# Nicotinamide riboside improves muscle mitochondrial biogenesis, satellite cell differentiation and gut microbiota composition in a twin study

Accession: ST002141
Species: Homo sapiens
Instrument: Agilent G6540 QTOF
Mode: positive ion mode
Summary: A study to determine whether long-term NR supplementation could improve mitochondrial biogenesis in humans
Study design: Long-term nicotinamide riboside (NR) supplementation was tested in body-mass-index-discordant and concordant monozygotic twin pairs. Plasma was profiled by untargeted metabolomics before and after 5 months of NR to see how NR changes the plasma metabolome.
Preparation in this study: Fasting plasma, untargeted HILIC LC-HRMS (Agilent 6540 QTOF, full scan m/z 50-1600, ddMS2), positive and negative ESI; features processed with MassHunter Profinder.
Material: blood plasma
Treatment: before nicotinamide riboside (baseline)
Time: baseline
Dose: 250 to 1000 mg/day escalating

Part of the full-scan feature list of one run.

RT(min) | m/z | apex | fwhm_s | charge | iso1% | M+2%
2.74 | 484.385 | 4.2e2 | 9 | - | - | -
2.75 | 194.118 | 2.3e3 | 98 | - | - | -
2.75 | 213.196 | 5.6e2 | 4 | - | - | -
2.75 | 708.494 | 5.2e2 | 26 | - | - | -
2.75 | 294.252 | 4.5e2 | 5 | - | - | -
2.75 | 679.509 | 3.9e2 | 5 | - | - | -
2.76 | 537.535 | 1.0e3 | 34 | - | - | -
2.76 | 246.134 | 7.0e2 | 5 | - | - | -
2.76 | 239.150 | 7.0e2 | 13 | - | - | -
2.76 | 243.207 | 6.3e2 | 20 | - | - | -
2.76 | 223.214 | 4.5e2 | 6 | - | - | -
2.77 | 272.232 | 6.2e2 | 18 | - | - | -
2.78 | 224.129 | 2.5e3 | 6 | - | - | -
2.78 | 162.126 | 5.3e2 | 7 | - | - | -
2.78 | 267.174 | 4.4e2 | 4 | - | - | -
2.78 | 105.042 | 4.1e2 | 8 | - | - | -
2.78 | 202.179 | 4.1e2 | 4 | - | - | -
2.78 | 147.055 | 4.0e2 | 12 | - | - | -
2.79 | 318.192 | 2.1e3 | 5 | 1 | 23 | -
2.79 | 378.327 | 6.5e2 | 11 | - | - | -
2.79 | 391.342 | 6.3e2 | 7 | - | - | -
2.79 | 651.535 | 5.6e2 | 4 | - | - | -
2.79 | 262.253 | 5.5e2 | 9 | - | - | -
2.79 | 174.125 | 4.4e2 | 14 | - | - | -
2.80 | 122.054 | 9.0e2 | 13 | - | - | -
2.80 | 330.188 | 6.8e2 | 4 | - | - | -
2.81 | 198.128 | 2.6e3 | 109 | - | - | -
2.81 | 490.208 | 7.5e2 | 6 | - | - | -
2.81 | 274.017 | 7.4e2 | 9 | - | - | -
2.81 | 139.050 | 5.0e2 | 13 | - | - | -
2.81 | 933.540 | 4.2e2 | 4 | - | - | -
2.81 | 312.159 | 4.1e2 | 6 | - | - | -
2.82 | 158.118 | 1.3e3 | 6 | - | - | -
2.82 | 282.281 | 5.7e2 | 4 | - | - | -
2.82 | 347.314 | 5.4e2 | 2 | - | - | -
2.82 | 386.124 | 5.3e2 | 10 | - | - | -
2.82 | 512.186 | 3.9e2 | 6 | - | - | -
2.83 | 242.225 | 5.8e2 | 2 | - | - | -
2.83 | 111.055 | 4.9e2 | 8 | - | - | -
2.83 | 181.170 | 3.8e2 | 32 | - | - | -
2.84 | 909.544 | 8.0e2 | 5 | 1 | 56 | -
2.84 | 285.298 | 7.3e2 | 48 | - | - | -
2.84 | 365.343 | 4.3e2 | 11 | - | - | -
2.84 | 136.050 | 3.8e2 | 7 | - | - | -
2.85 | 627.534 | 1.2e3 | 6 | - | - | -
2.85 | 649.360 | 7.4e2 | 5 | - | - | -
2.85 | 659.512 | 5.8e2 | 7 | - | - | -
2.85 | 364.309 | 5.4e2 | 6 | - | - | -
2.85 | 454.370 | 4.4e2 | 3 | - | - | -
2.85 | 645.497 | 4.2e2 | 12 | - | - | -
2.86 | 337.143 | 9.4e2 | 15 | - | - | -
2.86 | 409.374 | 8.6e2 | 6 | - | - | -
2.86 | 702.536 | 4.8e2 | 28 | - | - | -
2.86 | 625.518 | 4.6e2 | 5 | 1 | 60 | -
2.86 | 262.255 | 4.2e2 | 3 | - | - | -
2.86 | 209.164 | 4.1e2 | 8 | - | - | -
2.87 | 180.102 | 6.0e2 | 9 | - | - | -
2.88 | 239.148 | 8.5e2 | 10 | - | - | -
2.88 | 309.298 | 4.6e2 | 31 | - | - | -
2.88 | 408.331 | 4.2e2 | 12 | - | - | -
2.88 | 123.054 | 4.0e2 | 7 | - | - | -
2.88 | 300.200 | 3.9e2 | 10 | - | - | -
2.89 | 173.128 | 4.8e2 | 10 | - | - | -
2.89 | 520.343 | 4.5e2 | 4 | - | - | -
2.90 | 227.174 | 1.4e3 | 16 | - | - | -
2.90 | 409.370 | 7.8e2 | 30 | - | - | -
2.90 | 157.133 | 6.4e2 | 12 | - | - | -
2.91 | 237.233 | 6.6e2 | 12 | - | - | -
2.91 | 251.155 | 5.8e2 | 13 | - | - | -
2.91 | 905.515 | 5.2e2 | 4 | 1 | 46 | -
2.91 | 688.519 | 4.6e2 | 29 | - | - | -
2.91 | 369.348 | 4.1e2 | 13 | - | - | -
2.91 | 172.133 | 3.9e2 | 12 | - | - | -
2.91 | 59.060 | 3.9e2 | 7 | - | - | -
2.92 | 623.505 | 6.9e2 | 5 | 1 | 63 | -
2.92 | 679.511 | 5.3e2 | 31 | - | - | -
2.92 | 244.264 | 4.1e2 | 6 | - | - | -
2.93 | 289.291 | 5.1e2 | 14 | - | - | -
2.93 | 166.086 | 4.5e2 | 7 | - | - | -
2.93 | 337.316 | 4.4e2 | 7 | - | - | -
2.94 | 244.191 | 1.2e3 | 42 | - | - | -
2.94 | 448.191 | 5.8e2 | 5 | - | - | -
2.94 | 181.133 | 5.5e2 | 25 | - | - | -
2.94 | 330.190 | 4.1e2 | 5 | - | - | -
2.95 | 707.490 | 9.4e2 | 12 | - | - | -
2.95 | 319.284 | 6.1e2 | 12 | - | - | -
2.95 | 229.197 | 5.7e2 | 12 | - | - | -
2.95 | 153.139 | 5.0e2 | 6 | - | - | -
2.95 | 442.186 | 4.7e2 | 4 | - | - | -
2.95 | 171.148 | 4.6e2 | 18 | - | - | -
2.96 | 428.383 | 6.7e2 | 31 | - | - | -
2.96 | 782.567 | 5.2e2 | 9 | - | - | -
2.96 | 139.050 | 5.0e2 | 24 | - | - | -
2.96 | 881.517 | 4.6e2 | 6 | - | - | -
2.97 | 599.502 | 8.4e2 | 6 | - | - | -
2.97 | 90.935 | 6.5e2 | 13 | - | - | -
2.97 | 234.221 | 6.4e2 | 32 | - | - | -
2.97 | 601.471 | 5.0e2 | 41 | - | - | -
2.97 | 131.162 | 4.8e2 | 15 | - | - | -
2.97 | 759.570 | 4.4e2 | 20 | - | - | -
2.98 | 226.177 | 9.0e2 | 4 | - | - | -
2.98 | 119.089 | 4.3e2 | 34 | - | - | -
2.99 | 243.207 | 7.2e2 | 7 | - | - | -
2.99 | 381.341 | 6.1e2 | 20 | - | - | -
2.99 | 585.473 | 5.0e2 | 13 | - | - | -
2.99 | 760.582 | 4.2e2 | 9 | - | - | -
3.00 | 192.138 | 1.8e3 | 22 | - | - | -
3.00 | 158.154 | 1.1e3 | 9 | - | - | -
3.00 | 312.325 | 1.0e3 | 21 | - | - | -
3.00 | 203.065 | 9.8e2 | 23 | - | - | -
3.01 | 199.131 | 7.1e2 | 26 | - | - | -
3.01 | 358.093 | 6.9e2 | 4 | - | - | -
3.01 | 142.097 | 5.2e2 | 24 | - | - | -
3.01 | 628.504 | 5.1e2 | 10 | 1 | 60 | -
3.01 | 147.984 | 4.4e2 | 13 | - | - | -
3.01 | 111.091 | 4.3e2 | 21 | - | - | -
3.02 | 266.104 | 4.9e2 | 6 | - | - | -
3.02 | 454.371 | 4.1e2 | 4 | - | - | -
3.03 | 195.148 | 6.0e2 | 29 | - | - | -
3.04 | 227.172 | 1.2e3 | 12 | - | - | -
3.04 | 141.101 | 6.1e2 | 9 | - | - | -
3.04 | 538.540 | 5.1e2 | 14 | - | - | -
3.04 | 210.159 | 4.5e2 | 3 | - | - | -
3.05 | 242.223 | 6.2e2 | 9 | - | - | -
3.05 | 312.159 | 5.9e2 | 14 | - | - | -
3.05 | 157.132 | 5.8e2 | 5 | - | - | -
3.05 | 197.129 | 4.6e2 | 5 | - | - | -
3.06 | 301.119 | 7.1e2 | 6 | - | - | -
3.06 | 710.205 | 5.0e2 | 19 | - | - | -
3.06 | 150.113 | 4.4e2 | 8 | - | - | -
3.06 | 665.460 | 4.0e2 | 14 | - | - | -
3.06 | 208.170 | 4.0e2 | 8 | - | - | -
3.06 | 422.351 | 3.9e2 | 4 | - | - | -
3.07 | 336.314 | 1.2e3 | 12 | - | - | -
3.07 | 496.337 | 6.7e2 | 11 | - | - | -
3.08 | 158.963 | 7.8e2 | 12 | - | - | -
3.08 | 251.185 | 5.9e2 | 4 | - | - | -
3.08 | 337.140 | 5.3e2 | 3 | - | - | -
3.08 | 290.284 | 4.6e2 | 13 | - | - | -
3.08 | 187.057 | 4.3e2 | 4 | - | - | -
3.09 | 199.128 | 6.4e2 | 8 | - | - | -
3.09 | 244.262 | 4.5e2 | 4 | - | - | -
3.09 | 313.330 | 4.4e2 | 11 | - | - | -
3.09 | 601.520 | 4.3e2 | 8 | - | - | -
3.09 | 153.138 | 4.0e2 | 7 | - | - | -
3.09 | 354.336 | 3.9e2 | 9 | - | - | -
3.09 | 406.200 | 3.9e2 | 3 | - | - | -
3.10 | 266.222 | 9.0e2 | 10 | - | - | -
3.10 | 210.161 | 5.1e2 | 5 | - | - | -
3.10 | 325.201 | 4.6e2 | 25 | - | - | -
3.11 | 199.181 | 5.3e2 | 9 | - | - | -
3.11 | 236.937 | 4.7e2 | 10 | - | - | -
3.11 | 428.385 | 4.6e2 | 9 | - | - | -
3.11 | 603.533 | 4.6e2 | 7 | - | - | -
3.11 | 214.181 | 4.1e2 | 8 | - | - | -
3.12 | 378.323 | 6.0e2 | 26 | - | - | -
3.12 | 262.253 | 5.9e2 | 27 | - | - | -
3.12 | 150.126 | 4.3e2 | 7 | - | - | -
3.13 | 86.908 | 2.0e3 | 4 | - | - | -
3.13 | 351.329 | 8.7e2 | 7 | - | - | -
3.13 | 244.192 | 8.0e2 | 6 | - | - | -
3.13 | 628.498 | 6.7e2 | 19 | - | - | -
3.13 | 193.142 | 5.1e2 | 4 | - | - | -
3.13 | 520.340 | 4.8e2 | 5 | - | - | -
3.13 | 300.203 | 4.6e2 | 13 | - | - | -
3.14 | 364.341 | 1.3e3 | 20 | - | - | -
3.14 | 311.314 | 1.1e3 | 25 | - | - | -
3.14 | 125.937 | 6.0e2 | 4 | - | - | -
3.14 | 298.114 | 5.5e2 | 6 | - | - | -
3.14 | 155.117 | 4.9e2 | 30 | - | - | -
3.14 | 280.236 | 4.9e2 | 6 | - | - | -
3.14 | 127.935 | 4.8e2 | 3 | - | - | -
3.15 | 143.118 | 8.9e2 | 6 | - | - | -
3.15 | 257.224 | 5.0e2 | 8 | - | - | -
3.15 | 585.477 | 4.1e2 | 11 | - | - | -
3.15 | 265.116 | 3.9e2 | 16 | - | - | -
3.15 | 147.983 | 3.9e2 | 3 | - | - | -
3.16 | 132.102 | 1.9e3 | 13 | - | - | -
3.16 | 243.288 | 8.9e2 | 20 | - | - | -
3.16 | 557.446 | 7.7e2 | 4 | - | - | -
3.16 | 565.568 | 5.7e2 | 17 | - | - | -
3.16 | 347.315 | 5.6e2 | 10 | - | - | -
3.16 | 746.558 | 4.5e2 | 11 | - | - | -
3.17 | 243.134 | 5.9e2 | 15 | - | - | -
3.19 | 114.055 | 8.5e2 | 7 | - | - | -
3.19 | 145.105 | 7.8e2 | 4 | - | - | -
3.19 | 337.142 | 5.4e2 | 7 | - | - | -
3.19 | 285.300 | 5.2e2 | 6 | - | - | -
3.19 | 454.373 | 4.6e2 | 15 | - | - | -
3.19 | 659.519 | 4.0e2 | 5 | - | - | -
3.19 | 396.356 | 3.9e2 | 7 | - | - | -
3.21 | 168.122 | 6.7e2 | 15 | - | - | -
3.21 | 158.067 | 6.5e2 | 10 | - | - | -
3.21 | 672.527 | 4.5e2 | 13 | - | - | -
3.22 | 407.240 | 1.3e3 | 4 | - | - | -
3.22 | 385.352 | 4.8e2 | 6 | - | - | -
3.22 | 528.433 | 4.2e2 | 4 | - | - | -
3.22 | 204.671 | 4.1e2 | 4 | - | - | -
3.23 | 60.080 | 1.2e3 | 6 | - | - | -
3.23 | 226.106 | 8.9e2 | 4 | - | - | -
3.23 | 239.151 | 8.7e2 | 15 | - | - | -
3.23 | 575.497 | 5.4e2 | 4 | - | - | -
3.23 | 204.707 | 5.0e2 | 4 | - | - | -
3.24 | 615.484 | 6.4e2 | 13 | - | - | -
3.24 | 131.161 | 5.5e2 | 6 | - | - | -
3.24 | 206.189 | 4.0e2 | 4 | - | - | -
3.25 | 203.064 | 6.6e2 | 7 | - | - | -
3.25 | 409.373 | 6.5e2 | 6 | - | - | -
3.25 | 174.125 | 5.4e2 | 8 | - | - | -
3.26 | 274.873 | 9.5e2 | 2 | - | - | -
3.27 | 358.835 | 1.2e3 | 2 | - | - | -
3.27 | 266.151 | 1.1e3 | 3 | - | - | -
3.27 | 190.912 | 1.1e3 | 6 | - | - | -
3.27 | 701.407 | 9.8e2 | 5 | 1 | 50 | -
3.27 | 281.090 | 6.3e2 | 6 | - | - | -
3.27 | 141.102 | 5.6e2 | 4 | - | - | -
3.28 | 189.052 | 1.2e3 | 4 | - | - | -
3.29 | 796.610 | 2.5e3 | 7 | 1 | 19 | 40
3.29 | 628.688 | 1.8e3 | 7 | - | - | -
3.29 | 183.005 | 1.6e3 | 5 | - | - | -
3.29 | 422.302 | 7.1e2 | 5 | - | - | -
3.29 | 862.602 | 6.2e2 | 3 | - | - | -
3.29 | 466.292 | 5.5e2 | 4 | - | - | -
3.30 | 1132.453 | 2.4e3 | 7 | 1 | 46 | 58
3.30 | 712.649 | 2.3e3 | 7 | 1 | 18 | -
3.30 | 1046.495 | 2.2e3 | 7 | 1 | 57 | -
3.30 | 1300.375 | 2.2e3 | 7 | - | - | -
3.30 | 1298.377 | 1.4e3 | 7 | 1 | 63 | -
3.30 | 1470.295 | 1.1e3 | 6 | - | - | -
3.30 | 1466.297 | 9.9e2 | 6 | 1 | 67 | -
3.30 | 546.726 | 8.8e2 | 7 | - | - | -
3.30 | 1173.434 | 7.6e2 | 6 | - | - | -
3.30 | 462.766 | 6.8e2 | 5 | - | - | -
3.30 | 1425.318 | 5.9e2 | 6 | 1 | 103 | 102
3.30 | 326.041 | 5.5e2 | 2 | - | - | -
3.31 | 1216.413 | 2.3e3 | 7 | 1 | 36 | 53
3.31 | 1468.296 | 1.7e3 | 6 | - | - | -
3.31 | 156.042 | 1.7e3 | 9 | - | - | -
3.31 | 1552.256 | 1.5e3 | 6 | 1 | 53 | -
3.31 | 1382.336 | 1.2e3 | 6 | 1 | 58 | -
3.31 | 1215.415 | 9.9e2 | 6 | - | - | -
3.31 | 1089.478 | 8.7e2 | 6 | - | - | -
3.31 | 357.240 | 7.9e2 | 9 | - | - | -
3.31 | 1007.514 | 5.8e2 | 4 | - | - | -
3.31 | 1220.411 | 5.6e2 | 6 | - | - | -
3.31 | 1555.263 | 4.6e2 | 5 | - | - | -
3.31 | 1136.450 | 4.4e2 | 6 | - | - | -
3.31 | 199.129 | 4.3e2 | 4 | - | - | -
3.31 | 1594.739 | 4.2e2 | 3 | - | - | -
3.31 | 1388.341 | 4.1e2 | 5 | - | - | -
3.32 | 1384.335 | 1.8e3 | 7 | 1 | 54 | 59
3.32 | 80.993 | 1.6e3 | 7 | - | - | -
3.32 | 966.531 | 1.1e3 | 6 | - | - | -
3.32 | 1258.391 | 8.6e2 | 6 | 1 | 77 | 48
3.32 | 533.342 | 7.2e2 | 7 | - | - | -
3.32 | 577.368 | 5.8e2 | 9 | - | - | -
3.32 | 1088.473 | 5.6e2 | 5 | - | - | -
3.32 | 1556.245 | 5.4e2 | 4 | - | - | -
3.32 | 1173.934 | 4.8e2 | 5 | 2 | 187 | -
3.32 | 630.685 | 4.5e2 | 7 | - | - | -
3.32 | 1509.277 | 4.4e2 | 6 | 1 | 125 | 103
3.32 | 548.364 | 4.1e2 | 7 | - | - | -
3.32 | 1258.884 | 3.9e2 | 5 | 2 | 169 | -
3.33 | 371.254 | 1.7e3 | 10 | 1 | 22 | -
3.33 | 1302.373 | 1.0e3 | 7 | 1 | 36 | 55
3.33 | 714.648 | 7.5e2 | 7 | - | - | -
3.33 | 922.550 | 7.0e2 | 7 | 1 | 52 | -
3.33 | 1256.397 | 5.1e2 | 5 | - | - | -
3.33 | 1593.235 | 4.4e2 | 5 | - | - | -
3.34 | 1130.455 | 2.0e3 | 7 | 1 | 60 | -
3.34 | 294.843 | 1.0e3 | 5 | - | - | -
3.34 | 504.335 | 7.0e2 | 9 | - | - | -
3.34 | 416.282 | 7.0e2 | 7 | - | - | -
3.34 | 233.078 | 6.4e2 | 6 | - | - | -
3.34 | 543.733 | 5.7e2 | 7 | - | - | -
3.34 | 53.620 | 4.7e2 | 4 | - | - | -
3.34 | 505.328 | 4.2e2 | 4 | - | - | -
3.35 | 374.808 | 2.4e3 | 7 | - | - | -
3.35 | 517.346 | 9.2e2 | 10 | 1 | 40 | -
3.35 | 376.805 | 8.2e2 | 7 | - | - | -
3.35 | 1550.261 | 7.5e2 | 6 | 1 | 85 | -
3.35 | 635.411 | 6.9e2 | 10 | - | - | -
3.35 | 1257.393 | 6.5e2 | 5 | - | - | -
3.35 | 1428.314 | 4.1e2 | 4 | - | - | -
3.35 | 1052.488 | 4.0e2 | 6 | - | - | -
3.36 | 429.295 | 1.3e3 | 9 | 1 | 23 | -
3.36 | 445.291 | 1.1e3 | 9 | - | - | -
3.36 | 1005.515 | 1.0e3 | 6 | 1 | 74 | -
3.36 | 1469.297 | 9.6e2 | 5 | - | - | -
3.36 | 1175.430 | 9.6e2 | 5 | 1 | 40 | -
3.36 | 561.373 | 6.5e2 | 7 | - | - | -
3.36 | 1091.471 | 6.1e2 | 5 | - | - | -
3.36 | 1387.340 | 6.0e2 | 5 | - | - | -
3.36 | 1341.356 | 5.5e2 | 6 | - | - | -
3.37 | 459.307 | 2.2e3 | 7 | - | - | -
3.37 | 591.385 | 1.3e3 | 7 | 1 | 28 | -
3.37 | 473.321 | 1.1e3 | 9 | 1 | 37 | -
3.37 | 921.551 | 5.9e2 | 5 | - | - | -
3.37 | 621.394 | 4.8e2 | 7 | - | - | -
3.38 | 415.281 | 1.9e3 | 9 | - | - | -
3.38 | 503.332 | 1.7e3 | 7 | - | - | -
3.38 | 547.358 | 1.1e3 | 8 | - | - | -
3.38 | 385.270 | 1.1e3 | 10 | - | - | -
3.38 | 196.074 | 1.1e3 | 5 | - | - | -
3.38 | 401.264 | 1.1e3 | 9 | - | - | -
3.38 | 489.316 | 9.2e2 | 9 | 1 | 46 | -
3.38 | 575.490 | 8.9e2 | 8 | 1 | 44 | -
3.38 | 265.131 | 5.6e2 | 6 | - | - | -
3.38 | 234.223 | 5.5e2 | 4 | - | - | -
3.41 | 198.128 | 1.6e3 | 6 | - | - | -
3.41 | 226.159 | 9.4e2 | 5 | - | - | -
3.41 | 884.500 | 9.0e2 | 3 | - | - | -
3.41 | 962.225 | 7.0e2 | 4 | - | - | -
3.41 | 876.509 | 6.7e2 | 5 | - | - | -
3.41 | 266.222 | 6.0e2 | 4 | - | - | -
3.41 | 949.283 | 5.0e2 | 4 | - | - | -
3.42 | 158.118 | 2.4e3 | 4 | - | - | -
3.42 | 1006.076 | 2.0e3 | 4 | - | - | -
3.42 | 1010.072 | 2.0e3 | 4 | - | - | -
3.42 | 817.716 | 1.6e3 | 2 | - | - | -
3.42 | 840.641 | 1.6e3 | 2 | - | - | -
3.42 | 819.710 | 1.2e3 | 4 | - | - | -
3.42 | 882.498 | 1.2e3 | 2 | - | - | -
3.42 | 815.717 | 1.2e3 | 2 | - | - | -
3.42 | 166.086 | 1.2e3 | 4 | - | - | -
3.42 | 861.570 | 1.0e3 | 3 | - | - | -
3.42 | 966.214 | 1.0e3 | 4 | - | - | -
3.42 | 842.634 | 1.0e3 | 2 | - | - | -
3.42 | 903.427 | 1.0e3 | 4 | - | - | -
3.42 | 922.360 | 9.5e2 | 4 | - | - | -
3.42 | 899.437 | 9.4e2 | 2 | - | - | -
3.42 | 943.288 | 9.3e2 | 3 | - | - | -
3.42 | 945.287 | 9.0e2 | 4 | - | - | -
3.42 | 794.784 | 8.6e2 | 2 | - | - | -
3.42 | 710.346 | 8.6e2 | 4 | - | - | -
3.42 | 821.709 | 8.2e2 | 3 | - | - | -
3.42 | 813.722 | 8.2e2 | 2 | - | - | -
3.42 | 129.102 | 7.5e2 | 4 | - | - | -
3.42 | 796.784 | 7.4e2 | 2 | - | - | -
3.42 | 968.216 | 7.3e2 | 4 | - | - | -
3.42 | 947.284 | 6.1e2 | 4 | - | - | -
3.42 | 941.295 | 5.7e2 | 4 | - | - | -
3.42 | 1231.866 | 5.0e2 | 2 | - | - | -
3.42 | 786.281 | 4.8e2 | 4 | - | - | -
3.42 | 991.143 | 4.6e2 | 3 | - | - | -
3.42 | 800.779 | 4.4e2 | 2 | - | - | -
3.42 | 615.488 | 4.4e2 | 4 | - | - | -
3.42 | 970.211 | 4.2e2 | 3 | - | - | -
3.43 | 376.297 | 2.3e3 | 4 | - | - | -
3.43 | 186.828 | 2.3e3 | 16 | - | - | -
3.43 | 486.552 | 2.2e3 | 4 | - | - | -
3.43 | 1008.075 | 2.0e3 | 4 | - | - | -
3.43 | 334.694 | 2.0e3 | 14 | - | - | -
3.43 | 1004.078 | 1.7e3 | 4 | - | - | -
3.43 | 116.891 | 1.5e3 | 3 | - | - | -
3.43 | 55.990 | 1.3e3 | 2 | - | - | -
3.43 | 712.344 | 1.1e3 | 3 | - | - | -
3.43 | 636.415 | 1.1e3 | 5 | - | - | -
3.43 | 337.141 | 1.0e3 | 2 | - | - | -
3.43 | 1012.072 | 9.8e2 | 4 | - | - | -
3.43 | 784.280 | 9.6e2 | 4 | - | - | -
3.43 | 987.144 | 9.5e2 | 3 | - | - | -
3.43 | 1014.064 | 9.1e2 | 2 | - | - | -
3.43 | 708.348 | 9.0e2 | 5 | - | - | -
3.43 | 782.281 | 8.7e2 | 2 | - | - | -
3.43 | 964.217 | 7.8e2 | 4 | - | - | -
3.43 | 1002.083 | 7.0e2 | 4 | - | - | -
3.43 | 989.145 | 6.9e2 | 4 | - | - | -
3.43 | 983.150 | 6.5e2 | 3 | - | - | -
3.43 | 91.966 | 6.1e2 | 2 | - | - | -
3.43 | 638.411 | 5.6e2 | 6 | - | - | -
3.43 | 865.563 | 4.6e2 | 6 | - | - | -
3.43 | 959.967 | 4.5e2 | 3 | - | - | -
3.43 | 788.275 | 4.1e2 | 3 | - | - | -
3.44 | 338.688 | 2.0e3 | 15 | - | - | -
3.44 | 412.620 | 1.9e3 | 8 | - | - | -
3.44 | 484.555 | 1.5e3 | 6 | - | - | -
3.44 | 488.551 | 1.4e3 | 5 | - | - | -
3.44 | 560.485 | 1.4e3 | 6 | - | - | -
3.44 | 634.417 | 1.2e3 | 4 | - | - | -
3.44 | 340.683 | 1.2e3 | 2 | - | - | -
3.44 | 377.327 | 1.2e3 | 4 | - | - | -
3.44 | 558.486 | 1.2e3 | 7 | - | - | -
3.44 | 632.421 | 7.4e2 | 4 | - | - | -
3.44 | 482.558 | 7.0e2 | 6 | - | - | -
3.44 | 408.626 | 6.8e2 | 12 | - | - | -
3.44 | 190.823 | 6.7e2 | 4 | - | - | -
3.44 | 556.489 | 6.2e2 | 6 | - | - | -
3.44 | 384.345 | 5.1e2 | 4 | - | - | -
3.44 | 478.203 | 4.5e2 | 2 | - | - | -
3.45 | 410.623 | 1.5e3 | 13 | - | - | -
3.45 | 71.037 | 7.5e2 | 5 | - | - | -
3.45 | 706.352 | 6.2e2 | 4 | - | - | -
3.45 | 490.547 | 4.9e2 | 10 | - | - | -
3.45 | 994.094 | 4.6e2 | 2 | - | - | -
3.45 | 191.073 | 4.0e2 | 9 | - | - | -
3.46 | 562.481 | 9.3e2 | 6 | - | - | -
3.46 | 191.056 | 7.5e2 | 4 | - | - | -
3.46 | 414.616 | 6.1e2 | 6 | - | - | -
3.53 | 922.010 | 2.5e3 | 14 | 1 | 25 | -
